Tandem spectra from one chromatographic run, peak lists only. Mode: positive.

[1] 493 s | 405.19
#1 405.191|100
#2 387.179|24
#3 373.166|23
#4 327.159|22
#5 355.155|15
#6 345.171|15
#7 225.128|14
#8 295.133|14
#9 285.148|13
#10 341.176|13
#11 313.143|13
#12 253.123|13
#13 267.138|13
#14 285.112|12
#15 239.144|12
#16 157.101|12
#17 257.154|12
#18 133.101|12
#19 359.186|11
#20 309.147|11
#21 173.097|11
#22 239.107|11
#23 107.086|11
#24 267.102|11
#25 229.123|11
#26 373.126|10
#27 271.132|10
#28 215.107|10
#29 369.170|10
#30 299.163|10
#31 243.137|10
#32 313.107|10
#33 189.091|10
#34 345.134|10
#35 145.101|10
#36 281.154|10

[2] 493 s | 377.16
#1 377.158|100
#2 345.134|13
#3 271.169|13
#4 359.186|13
#5 299.164|12
#6 327.160|12
#7 257.117|11
#8 317.139|11
#9 285.113|10
#10 229.123|10
#11 257.154|9
#12 299.128|9
#13 345.171|9
#14 271.134|9
#15 197.096|9
#16 331.191|8
#17 133.101|8
#18 243.139|8
#19 285.146|8
#20 317.174|8
#21 313.180|8
#22 281.154|8
#23 171.117|8
#24 107.086|8
#25 211.112|7
#26 173.096|7
#27 143.086|7
#28 243.102|7
#29 225.127|7
#30 157.102|7
#31 211.149|7
#32 239.144|7
#33 213.127|7
#34 121.101|7
#35 239.107|7
#36 93.070|7

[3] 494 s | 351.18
#1 351.181|100
#2 273.148|79
#3 319.154|69
#4 333.170|69
#5 231.102|69
#6 231.138|65
#7 301.142|55
#8 291.159|53
#9 259.133|51
#10 291.123|50
#11 203.107|50
#12 217.122|49
#13 171.117|48
#14 199.112|47
#15 245.154|46
#16 213.127|46
#17 255.138|45
#18 305.174|42
#19 217.086|41
#20 185.133|40
#21 227.143|40
#22 213.092|40
#23 259.096|40
#24 245.117|39
#25 145.101|37
#26 319.117|37
#27 175.112|37
#28 159.117|37
#29 157.102|37
#30 315.158|37
#31 273.112|36
#32 189.091|36
#33 119.086|36
#34 185.096|33
#35 95.086|31
#36 287.164|31

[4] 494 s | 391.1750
#1 149.023|100
#2 391.174|96
#3 359.149|16
#4 331.154|14
#5 95.049|14
#6 313.143|13
#7 253.124|12
#8 271.133|12
#9 225.128|11
#10 313.180|11
#11 167.034|11
#12 299.128|10
#13 211.113|10
#14 281.149|9
#15 345.169|9
#16 253.158|8
#17 187.112|8
#18 211.148|8
#19 285.148|8
#20 119.086|8
#21 373.202|8
#22 281.117|8
#23 341.138|8
#24 107.086|8
#25 331.191|7
#26 215.107|7
#27 243.138|7
#28 299.163|7
#29 201.091|7
#30 267.138|7
#31 257.154|7
#32 285.184|7
#33 229.123|7
#34 185.133|7
#35 373.164|7
#36 225.091|7

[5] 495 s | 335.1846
#1 335.184|100
#2 303.159|60
#3 275.128|25
#4 317.175|20
#5 215.107|18
#6 303.123|18
#7 243.102|16
#8 187.112|15
#9 229.122|15
#10 289.179|15
#11 271.169|13
#12 201.091|12
#13 275.164|12
#14 201.127|12
#15 157.102|12
#16 257.154|12
#17 215.144|12
#18 257.117|12
#19 243.138|11
#20 119.086|11
#21 173.097|11
#22 159.117|11
#23 121.101|10
#24 285.148|10
#25 171.117|10
#26 317.137|10
#27 177.090|10
#28 183.116|9
#29 247.095|9
#30 133.101|9
#31 95.086|9
#32 219.102|9
#33 159.081|8
#34 161.096|8
#35 145.101|8
#36 123.081|8

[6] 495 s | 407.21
#1 407.207|100
#2 375.142|94
#3 315.121|71
#4 347.147|70
#5 329.171|69
#6 269.152|67
#7 329.137|64
#8 227.107|62
#9 269.116|61
#10 287.127|60
#11 255.139|59
#12 241.122|59
#13 389.199|58
#14 301.143|56
#15 255.101|55
#16 357.172|51
#17 157.102|50
#18 297.148|48
#19 315.160|47
#20 171.116|44
#21 311.164|42
#22 187.111|42
#23 347.186|41
#24 357.132|41
#25 297.112|40
#26 283.132|38
#27 361.202|37
#28 197.096|37
#29 217.123|37
#30 333.168|36
#31 195.117|35
#32 211.112|35
#33 123.080|35
#34 199.112|35
#35 197.132|34
#36 161.096|34

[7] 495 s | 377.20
#1 377.196|100
#2 317.137|60
#3 271.132|53
#4 299.163|52
#5 345.170|48
#6 239.108|46
#7 215.107|46
#8 211.113|45
#9 331.190|45
#10 257.115|45
#11 229.122|45
#12 345.137|44
#13 359.187|42
#14 171.117|42
#15 243.137|41
#16 327.158|39
#17 243.100|38
#18 271.169|38
#19 285.147|38
#20 299.126|38
#21 257.155|37
#22 285.111|34
#23 317.175|34
#24 359.148|32
#25 331.152|32
#26 239.142|32
#27 95.085|32
#28 267.136|31
#29 183.117|31
#30 253.122|29
#31 197.096|29
#32 225.127|28
#33 199.111|28
#34 173.095|28
#35 213.127|28
#36 159.117|28

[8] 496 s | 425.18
#1 389.205|100
#2 287.128|64
#3 315.158|62
#4 393.152|59
#5 333.133|56
#6 315.123|51
#7 347.150|46
#8 273.112|45
#9 229.122|44
#10 241.122|44
#11 227.107|44
#12 213.091|43
#13 231.102|42
#14 255.102|42
#15 301.107|41
#16 365.159|41
#17 133.101|40
#18 171.117|39
#19 245.117|38
#20 287.163|37
#21 83.049|36
#22 269.117|35
#23 199.112|35
#24 119.086|34
#25 347.186|34
#26 185.096|34
#27 109.065|33
#28 329.174|33
#29 173.097|32
#30 273.148|32
#31 241.086|32
#32 211.111|31
#33 269.154|31
#34 215.107|31
#35 407.209|31
#36 375.143|30

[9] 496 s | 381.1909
#1 271.133|100
#2 303.159|91
#3 243.101|91
#4 381.190|89
#5 243.138|89
#6 363.182|86
#7 261.112|83
#8 331.154|82
#9 215.106|82
#10 285.148|81
#11 229.122|81
#12 173.097|73
#13 349.125|72
#14 229.087|72
#15 289.143|71
#16 289.107|70
#17 225.128|68
#18 187.112|67
#19 349.167|66
#20 261.148|65
#21 201.128|63
#22 275.128|62
#23 201.091|60
#24 303.122|59
#25 313.144|59
#26 219.102|59
#27 321.133|59
#28 257.153|57
#29 159.117|56
#30 203.107|54
#31 345.169|53
#32 257.117|53
#33 119.086|51
#34 317.138|51
#35 307.153|51
#36 107.086|48

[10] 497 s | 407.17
#1 407.167|100
#2 375.141|13
#3 329.174|12
#4 315.121|10
#5 347.148|10
#6 241.123|9
#7 269.117|9
#8 269.151|9
#9 297.147|9
#10 375.186|8
#11 329.137|8
#12 227.107|8
#13 287.127|8
#14 357.170|8
#15 389.199|7
#16 315.159|7
#17 297.111|7
#18 301.142|7
#19 145.101|7
#20 311.163|7
#21 255.137|7
#22 255.101|6
#23 119.085|6
#24 171.117|6
#25 357.132|6
#26 213.127|6
#27 211.112|6
#28 213.091|6
#29 283.132|6
#30 135.080|6
#31 287.163|6
#32 301.179|6
#33 185.132|5
#34 109.065|5
#35 371.187|5
#36 311.126|5

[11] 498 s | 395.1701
#1 395.170|100
#2 317.139|24
#3 257.118|24
#4 229.122|22
#5 215.107|22
#6 303.123|21
#7 363.140|19
#8 275.128|19
#9 285.113|19
#10 243.102|18
#11 173.097|15
#12 285.149|15
#13 299.165|14
#14 211.113|14
#15 345.172|13
#16 157.101|13
#17 317.176|13
#18 239.107|13
#19 335.150|13
#20 197.096|12
#21 187.112|12
#22 261.111|11
#23 289.144|11
#24 271.134|11
#25 185.097|11
#26 171.117|11
#27 201.092|11
#28 93.070|10
#29 377.198|10
#30 363.183|10
#31 243.139|10
#32 257.154|10
#33 203.108|10
#34 119.086|10
#35 107.086|10
#36 359.188|10

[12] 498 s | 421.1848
#1 421.184|100
#2 343.154|14
#3 389.158|13
#4 301.143|11
#5 269.118|11
#6 283.133|10
#7 255.138|9
#8 329.139|9
#9 269.152|9
#10 315.159|9
#11 227.107|8
#12 361.165|8
#13 297.148|8
#14 223.112|7
#15 171.117|7
#16 265.122|7
#17 241.123|7
#18 343.192|7
#19 403.173|7
#20 311.128|6
#21 157.101|6
#22 385.202|6
#23 187.112|6
#24 149.096|6
#25 213.128|6
#26 255.102|6
#27 287.128|5
#28 273.149|5
#29 195.117|5
#30 229.123|5
#31 403.217|5
#32 371.147|5
#33 243.101|5
#34 315.122|5
#35 273.112|5
#36 253.122|5

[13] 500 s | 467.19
#1 467.193|100
#2 435.163|13
#3 447.348|11
#4 357.136|10
#5 297.113|10
#6 315.125|9
#7 269.119|9
#8 357.173|9
#9 241.124|9
#10 283.135|8
#11 329.141|8
#12 375.147|8
#13 109.065|8
#14 311.129|8
#15 123.081|7
#16 107.086|7
#17 227.108|7
#18 147.081|6
#19 287.129|6
#20 169.102|6
#21 255.104|6
#22 211.114|6
#23 279.140|6
#24 325.109|6
#25 343.156|6
#26 343.120|5
#27 243.103|5
#28 339.162|5
#29 257.116|5
#30 187.113|4
#31 165.092|4
#32 215.108|4
#33 371.149|4
#34 145.102|4
#35 199.113|4
#36 121.101|4

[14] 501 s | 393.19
#1 393.192|100
#2 315.158|58
#3 361.167|50
#4 255.138|47
#5 301.142|46
#6 283.133|43
#7 375.180|41
#8 273.147|37
#9 343.154|35
#10 333.136|34
#11 227.107|34
#12 273.113|33
#13 333.165|31
#14 199.112|31
#15 297.148|30
#16 213.127|30
#17 269.153|29
#18 171.117|29
#19 255.100|29
#20 241.122|29
#21 259.133|29
#22 301.106|28
#23 287.164|28
#24 245.117|28
#25 107.086|27
#26 81.070|26
#27 315.122|25
#28 361.128|25
#29 287.128|25
#30 195.117|24
#31 213.091|24
#32 157.101|23
#33 185.096|23
#34 241.087|23
#35 259.097|23
#36 237.128|23

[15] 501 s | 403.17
#1 403.173|100
#2 385.204|9
#3 343.155|8
#4 359.182|8
#5 283.132|7
#6 371.149|7
#7 297.147|7
#8 385.162|6
#9 371.187|5
#10 145.101|5
#11 269.153|5
#12 339.197|5
#13 95.049|5
#14 255.138|5
#15 95.086|5
#16 201.091|5
#17 109.065|5
#18 311.164|5
#19 325.143|5
#20 173.096|5
#21 107.086|5
#22 311.127|5
#23 177.091|5
#24 119.086|4
#25 199.113|4
#26 315.158|4
#27 133.101|4
#28 237.127|4
#29 265.159|4
#30 121.065|4
#31 159.081|4
#32 126.031|4
#33 183.117|4
#34 353.139|4
#35 209.133|4
#36 225.128|4

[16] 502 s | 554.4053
#1 554.406|100
#2 536.394|20
#3 518.384|16
#4 156.102|10
#5 312.216|9
#6 462.357|8
#7 444.346|8
#8 95.086|7
#9 480.368|5
#10 238.180|5
#11 500.373|5
#12 294.206|5
#13 81.070|4
#14 133.101|4
#15 93.070|2
#16 121.101|2
#17 123.080|2
#18 107.086|2
#19 191.071|2
#20 505.203|2
#21 119.086|2
#22 459.207|2
#23 109.101|1
#24 138.092|1
#25 107.049|1
#26 427.175|1
#27 237.128|1
#28 84.081|1
#29 102.055|1
#30 163.112|1
#31 171.116|1
#32 159.081|1
#33 198.149|1
#34 307.131|1
#35 437.214|1
#36 110.096|1

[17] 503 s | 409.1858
#1 271.133|100
#2 331.154|91
#3 299.127|83
#4 377.161|76
#5 317.138|69
#6 211.113|59
#7 239.107|59
#8 349.167|57
#9 253.124|54
#10 225.128|52
#11 229.122|51
#12 243.139|51
#13 313.143|51
#14 359.149|50
#15 285.148|47
#16 345.134|47
#17 183.117|45
#18 215.107|43
#19 391.176|42
#20 257.117|42
#21 243.102|41
#22 289.143|41
#23 285.112|39
#24 119.086|39
#25 271.096|38
#26 173.096|38
#27 189.091|38
#28 327.122|38
#29 275.128|37
#30 203.107|37
#31 185.096|37
#32 299.163|37
#33 233.117|36
#34 159.117|35
#35 187.112|35
#36 229.086|35

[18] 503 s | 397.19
#1 287.128|100
#2 245.117|71
#3 361.359|70
#4 305.139|69
#5 217.122|64
#6 259.133|64
#7 319.155|61
#8 241.123|60
#9 365.163|59
#10 199.113|53
#11 333.134|51
#12 347.148|50
#13 273.113|49
#14 227.107|48
#15 315.124|42
#16 217.087|39
#17 213.092|39
#18 187.112|39
#19 231.103|38
#20 269.118|38
#21 277.144|38
#22 291.123|37
#23 231.139|37
#24 175.076|36
#25 189.092|36
#26 245.082|36
#27 203.107|34
#28 157.102|34
#29 185.097|34
#30 171.117|34
#31 119.086|33
#32 287.164|33
#33 159.081|33
#34 213.128|32
#35 199.076|31
#36 379.178|30

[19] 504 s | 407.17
#1 407.168|100
#2 375.140|13
#3 269.117|11
#4 297.148|10
#5 287.127|10
#6 329.137|9
#7 297.112|9
#8 241.123|9
#9 315.122|8
#10 255.138|8
#11 311.164|8
#12 255.101|8
#13 315.158|8
#14 389.197|7
#15 347.148|7
#16 227.108|7
#17 329.174|7
#18 301.143|7
#19 357.170|7
#20 199.111|7
#21 269.153|7
#22 171.117|6
#23 227.143|6
#24 283.132|6
#25 197.133|6
#26 225.128|6
#27 375.181|6
#28 223.112|6
#29 107.085|6
#30 135.080|6
#31 123.080|6
#32 183.117|5
#33 173.096|5
#34 347.186|5
#35 209.133|5
#36 185.132|5

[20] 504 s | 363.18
#1 363.180|100
#2 285.148|35
#3 345.170|34
#4 331.154|29
#5 243.137|29
#6 303.159|28
#7 257.154|23
#8 271.132|21
#9 317.175|21
#10 229.123|21
#11 239.143|19
#12 225.128|19
#13 215.108|18
#14 157.101|17
#15 271.101|17
#16 271.167|17
#17 173.096|16
#18 211.111|16
#19 171.116|16
#20 243.101|15
#21 187.112|15
#22 197.133|15
#23 211.149|15
#24 313.142|15
#25 303.123|15
#26 161.096|15
#27 201.091|15
#28 327.158|15
#29 107.086|15
#30 225.091|14
#31 159.117|14
#32 81.070|14
#33 253.123|14
#34 199.112|13
#35 183.117|13
#36 169.101|13

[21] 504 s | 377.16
#1 377.158|100
#2 359.191|16
#3 299.164|15
#4 345.170|13
#5 271.170|10
#6 317.140|10
#7 171.117|9
#8 345.133|9
#9 327.159|9
#10 341.175|9
#11 313.180|9
#12 299.128|9
#13 281.154|9
#14 257.117|9
#15 285.117|9
#16 257.153|8
#17 317.176|8
#18 285.144|8
#19 173.096|8
#20 331.191|8
#21 211.113|8
#22 197.096|7
#23 271.133|7
#24 243.138|7
#25 239.143|7
#26 239.107|7
#27 157.102|7
#28 229.123|7
#29 303.123|7
#30 121.065|6
#31 359.153|6
#32 225.128|6
#33 225.091|6
#34 253.158|6
#35 107.086|6
#36 243.102|6

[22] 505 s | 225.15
#1 100.112|100
#2 225.149|53
#3 143.118|21
#4 83.086|14

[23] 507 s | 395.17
#1 395.170|100
#2 363.142|23
#3 303.123|20
#4 285.113|18
#5 243.102|18
#6 215.107|18
#7 335.149|18
#8 275.129|18
#9 317.175|17
#10 257.117|17
#11 317.139|17
#12 229.122|15
#13 257.155|14
#14 119.085|14
#15 285.149|14
#16 299.164|14
#17 171.117|13
#18 173.096|13
#19 261.112|12
#20 187.112|12
#21 271.134|12
#22 363.183|12
#23 345.172|12
#24 225.093|12
#25 243.139|11
#26 345.134|11
#27 331.122|11
#28 197.096|11
#29 157.102|11
#30 201.092|11
#31 211.113|11
#32 271.099|10
#33 229.087|10
#34 303.159|10
#35 239.107|10
#36 145.102|10

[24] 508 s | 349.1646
#1 349.163|100
#2 271.133|31
#3 215.107|26
#4 211.112|26
#5 331.184|24
#6 289.143|24
#7 331.159|24
#8 229.123|24
#9 257.118|23
#10 243.138|22
#11 313.180|18
#12 317.139|18
#13 303.159|17
#14 187.112|16
#15 159.117|16
#16 119.086|15
#17 145.101|15
#18 173.097|15
#19 271.169|15
#20 157.101|14
#21 285.184|14
#22 201.091|14
#23 171.117|14
#24 121.101|13
#25 299.127|13
#26 201.128|13
#27 105.070|13
#28 243.102|13
#29 183.117|13
#30 169.101|12
#31 225.128|12
#32 289.179|12
#33 313.143|12
#34 257.154|12
#35 185.133|12
#36 107.086|12

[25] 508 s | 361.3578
#1 361.358|100
#2 81.070|75
#3 140.143|24
#4 95.086|20
#5 157.170|16
#6 137.133|13
#7 127.039|12
#8 290.284|12
#9 121.101|8
#10 84.081|6
#11 344.332|6
#12 107.085|6
#13 86.097|5
#14 109.101|5
#15 329.137|5
#16 79.054|4
#17 241.122|4
#18 138.128|4
#19 301.142|4
#20 93.070|4
#21 343.191|4
#22 329.175|4
#23 255.139|4
#24 149.133|4
#25 283.132|3
#26 315.159|3
#27 269.156|3
#28 135.117|3

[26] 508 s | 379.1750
#1 379.174|100
#2 319.154|26
#3 301.143|24
#4 241.123|24
#5 287.128|23
#6 347.149|23
#7 259.134|18
#8 361.164|18
#9 213.127|16
#10 269.117|16
#11 245.117|15
#12 171.117|15
#13 199.112|14
#14 273.148|14
#15 157.101|13
#16 255.138|13
#17 301.179|13
#18 329.176|13
#19 333.169|13
#20 329.137|13
#21 287.164|12
#22 231.138|12
#23 361.203|12
#24 185.096|11
#25 227.107|11
#26 283.133|10
#27 107.086|10
#28 231.102|10
#29 165.091|10
#30 161.096|10
#31 173.096|10
#32 217.086|10
#33 145.101|10
#34 119.086|9
#35 195.117|9
#36 269.154|9

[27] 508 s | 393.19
#1 393.191|100
#2 315.158|48
#3 255.139|42
#4 283.133|37
#5 333.170|35
#6 361.165|34
#7 301.143|34
#8 171.117|30
#9 241.123|30
#10 227.108|27
#11 375.181|26
#12 287.128|26
#13 187.111|24
#14 199.112|24
#15 343.154|23
#16 213.127|23
#17 259.132|22
#18 217.122|22
#19 185.132|22
#20 333.133|22
#21 273.145|21
#22 157.102|21
#23 297.149|20
#24 273.112|20
#25 347.187|20
#26 231.138|20
#27 269.154|20
#28 319.153|20
#29 301.106|19
#30 185.096|18
#31 315.122|18
#32 215.107|18
#33 161.097|18
#34 181.086|18
#35 229.123|17
#36 105.070|17

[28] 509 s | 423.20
#1 345.170|100
#2 285.148|84
#3 313.143|82
#4 331.154|70
#5 240.232|64
#6 363.142|63
#7 211.113|63
#8 271.133|61
#9 391.132|59
#10 225.128|58
#11 229.122|56
#12 391.176|55
#13 285.112|54
#14 243.138|54
#15 257.118|52
#16 267.137|52
#17 317.139|51
#18 331.117|50
#19 359.149|49
#20 299.127|49
#21 159.081|48
#22 373.166|48
#23 405.192|47
#24 157.101|46
#25 105.070|46
#26 203.107|46
#27 327.159|45
#28 310.275|44
#29 303.159|44
#30 253.122|44
#31 229.086|43
#32 163.076|43
#33 199.112|42
#34 211.148|42
#35 349.165|42
#36 119.086|41

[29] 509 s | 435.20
#1 435.206|100
#2 357.170|19
#3 361.359|18
#4 403.183|16
#5 385.163|15
#6 325.144|15
#7 375.181|14
#8 297.148|14
#9 237.128|14
#10 417.191|13
#11 283.132|13
#12 145.102|12
#13 403.136|12
#14 343.155|12
#15 269.154|11
#16 119.086|11
#17 399.179|11
#18 265.123|11
#19 315.159|11
#20 329.138|11
#21 329.175|10
#22 133.101|10
#23 311.128|10
#24 279.138|10
#25 255.138|10
#26 251.144|10
#27 315.122|10
#28 95.049|9
#29 339.160|9
#30 187.112|9
#31 343.119|9
#32 157.102|9
#33 283.097|9
#34 227.107|9
#35 107.086|9
#36 241.123|9

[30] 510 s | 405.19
#1 405.190|100
#2 327.159|25
#3 373.165|24
#4 313.143|21
#5 285.149|18
#6 225.128|16
#7 253.123|15
#8 267.137|15
#9 239.107|14
#10 119.086|14
#11 295.132|14
#12 299.164|13
#13 211.112|12
#14 387.182|12
#15 281.154|12
#16 359.187|12
#17 345.169|12
#18 133.101|12
#19 169.101|11
#20 107.086|11
#21 109.065|11
#22 299.128|11
#23 203.107|10
#24 173.096|10
#25 123.081|10
#26 387.218|10
#27 215.108|10
#28 183.117|10
#29 189.091|10
#30 255.137|10
#31 121.101|10
#32 369.169|9
#33 213.127|9
#34 199.112|9
#35 145.101|9
#36 201.092|9

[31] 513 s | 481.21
#1 481.207|100
#2 113.060|16
#3 109.065|16
#4 447.348|13
#5 371.148|12
#6 311.128|11
#7 389.158|10
#8 329.139|10
#9 283.132|10
#10 343.156|10
#11 241.122|10
#12 325.143|9
#13 265.122|9
#14 357.134|9
#15 135.081|9
#16 225.130|8
#17 245.118|6
#18 107.085|6
#19 191.106|6
#20 161.097|6
#21 329.174|6
#22 151.076|6
#23 297.112|6
#24 269.118|6
#25 339.160|6
#26 145.101|6
#27 251.106|6
#28 177.092|5
#29 229.123|5
#30 105.070|5
#31 213.091|5
#32 255.138|5
#33 293.117|5
#34 203.107|5
#35 253.121|5
#36 173.096|5

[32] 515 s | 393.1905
#1 393.191|100
#2 255.139|37
#3 315.159|37
#4 361.167|32
#5 283.133|28
#6 301.143|28
#7 343.154|27
#8 241.123|25
#9 269.118|24
#10 375.180|22
#11 227.107|21
#12 273.148|20
#13 157.102|18
#14 145.101|18
#15 255.102|18
#16 287.128|18
#17 237.128|18
#18 171.117|18
#19 213.091|17
#20 199.112|17
#21 329.175|17
#22 333.170|17
#23 269.153|16
#24 213.128|16
#25 287.164|16
#26 361.128|16
#27 301.106|16
#28 273.112|15
#29 119.086|15
#30 123.081|15
#31 113.060|15
#32 357.169|15
#33 297.149|15
#34 319.153|15
#35 151.076|15
#36 183.117|15

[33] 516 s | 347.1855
#1 347.185|100
#2 329.175|39
#3 159.117|37
#4 229.122|21
#5 287.164|20
#6 301.179|20
#7 247.132|20
#8 269.154|19
#9 201.128|19
#10 205.122|17
#11 241.158|17
#12 157.102|16
#13 315.159|16
#14 227.107|16
#15 287.128|16
#16 227.143|15
#17 241.122|15
#18 311.163|15
#19 255.139|15
#20 283.169|15
#21 269.118|14
#22 183.117|14
#23 315.122|14
#24 199.112|13
#25 171.117|13
#26 107.086|13
#27 213.127|13
#28 273.149|13
#29 119.085|12
#30 121.101|11
#31 109.065|11
#32 185.096|11
#33 187.112|11
#34 145.101|11
#35 133.101|11
#36 223.148|10

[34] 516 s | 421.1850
#1 421.190|100
#2 389.160|12
#3 329.138|11
#4 269.117|11
#5 343.155|10
#6 301.143|10
#7 283.132|9
#8 311.128|9
#9 223.112|9
#10 315.159|8
#11 241.123|8
#12 227.107|8
#13 403.211|8
#14 297.148|8
#15 371.148|7
#16 361.166|7
#17 199.112|7
#18 215.107|7
#19 149.096|6
#20 287.128|6
#21 135.081|6
#22 183.117|6
#23 107.086|6
#24 159.081|6
#25 123.081|6
#26 325.180|5
#27 209.096|5
#28 255.139|5
#29 105.070|5
#30 237.128|5
#31 357.171|5
#32 227.144|5
#33 95.049|5
#34 251.106|5
#35 93.070|5
#36 311.165|5

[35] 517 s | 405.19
#1 405.190|100
#2 373.165|16
#3 327.159|15
#4 313.143|15
#5 267.138|14
#6 285.149|14
#7 345.170|12
#8 387.179|12
#9 253.123|11
#10 299.164|10
#11 355.155|10
#12 173.096|9
#13 145.101|9
#14 229.123|9
#15 107.086|9
#16 119.086|9
#17 295.133|8
#18 225.091|8
#19 239.143|8
#20 345.132|8
#21 239.107|8
#22 105.070|8
#23 225.127|8
#24 215.107|8
#25 109.101|7
#26 281.154|7
#27 257.118|7
#28 171.117|7
#29 271.133|7
#30 133.102|7
#31 197.133|7
#32 189.092|7
#33 359.185|7
#34 299.128|7
#35 327.124|6
#36 313.107|6

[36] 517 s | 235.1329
#1 175.112|100
#2 161.096|81
#3 235.133|43
#4 203.107|32
#5 133.101|29
#6 157.102|11
#7 135.080|11
#8 147.117|11
#9 185.096|10
#10 217.122|10
#11 193.122|9
#12 119.086|7
#13 207.138|7
#14 105.070|7
#15 189.127|7
#16 143.086|5
#17 131.086|5
#18 175.078|5
#19 160.088|4

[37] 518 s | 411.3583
#1 411.359|100
#2 239.212|60
#3 393.348|51
#4 375.337|30
#5 95.086|15
#6 81.070|14
#7 257.223|11
#8 109.101|9
#9 363.338|9
#10 322.310|8
#11 301.143|8
#12 107.086|8
#13 121.101|7
#14 304.299|7
#15 186.186|7
#16 135.117|6
#17 273.147|5
#18 241.121|5
#19 319.155|5
#20 231.102|5
#21 227.107|5
#22 231.139|4
#23 287.128|4
#24 259.133|4
#25 93.070|4
#26 105.070|4
#27 217.122|4
#28 333.170|4
#29 213.128|4
#30 213.091|4
#31 315.158|4
#32 245.117|4
#33 255.138|4
#34 189.091|4
#35 273.111|4
#36 229.123|4

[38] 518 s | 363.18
#1 363.179|100
#2 285.148|36
#3 303.159|35
#4 271.133|33
#5 345.170|32
#6 331.155|30
#7 257.154|28
#8 243.138|28
#9 317.175|26
#10 229.123|25
#11 257.117|23
#12 171.117|22
#13 299.164|22
#14 271.170|22
#15 183.117|22
#16 313.143|21
#17 225.129|21
#18 199.112|21
#19 215.108|20
#20 197.133|20
#21 211.112|19
#22 157.101|18
#23 105.070|17
#24 121.101|16
#25 173.096|16
#26 119.086|16
#27 197.096|16
#28 253.122|16
#29 289.144|15
#30 239.144|15
#31 109.065|15
#32 327.158|15
#33 169.102|14
#34 225.091|14
#35 303.122|14
#36 159.117|14

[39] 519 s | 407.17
#1 407.166|100
#2 315.121|13
#3 315.158|12
#4 375.141|11
#5 329.174|11
#6 241.122|9
#7 297.147|9
#8 347.147|9
#9 119.086|8
#10 171.117|8
#11 329.137|8
#12 255.100|8
#13 255.137|8
#14 357.169|8
#15 269.151|8
#16 287.126|8
#17 269.117|8
#18 227.106|7
#19 389.195|7
#20 199.112|7
#21 297.111|7
#22 375.180|7
#23 311.162|7
#24 215.106|7
#25 301.142|6
#26 183.117|6
#27 283.168|6
#28 157.101|6
#29 287.163|6
#30 109.065|6
#31 333.132|6
#32 283.131|6
#33 325.142|6
#34 213.090|6
#35 347.185|6
#36 95.085|6

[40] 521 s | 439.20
#1 439.205|100
#2 301.143|30
#3 347.148|26
#4 287.127|26
#5 241.122|26
#6 269.117|24
#7 329.138|24
#8 283.133|23
#9 407.175|23
#10 259.133|19
#11 173.096|18
#12 227.107|18
#13 421.187|18
#14 379.175|17
#15 273.112|17
#16 245.117|17
#17 361.165|16
#18 109.065|16
#19 375.145|16
#20 199.112|15
#21 389.159|15
#22 315.122|15
#23 319.154|15
#24 189.091|15
#25 95.086|14
#26 311.127|14
#27 231.102|14
#28 211.112|13
#29 305.139|13
#30 185.095|13
#31 135.081|13
#32 213.091|13
#33 159.081|13
#34 203.107|13
#35 157.102|13
#36 251.107|13

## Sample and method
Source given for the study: environmental samples
MS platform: Q Exactive
Method: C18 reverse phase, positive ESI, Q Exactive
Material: seawater dissolved organic matter
Extract: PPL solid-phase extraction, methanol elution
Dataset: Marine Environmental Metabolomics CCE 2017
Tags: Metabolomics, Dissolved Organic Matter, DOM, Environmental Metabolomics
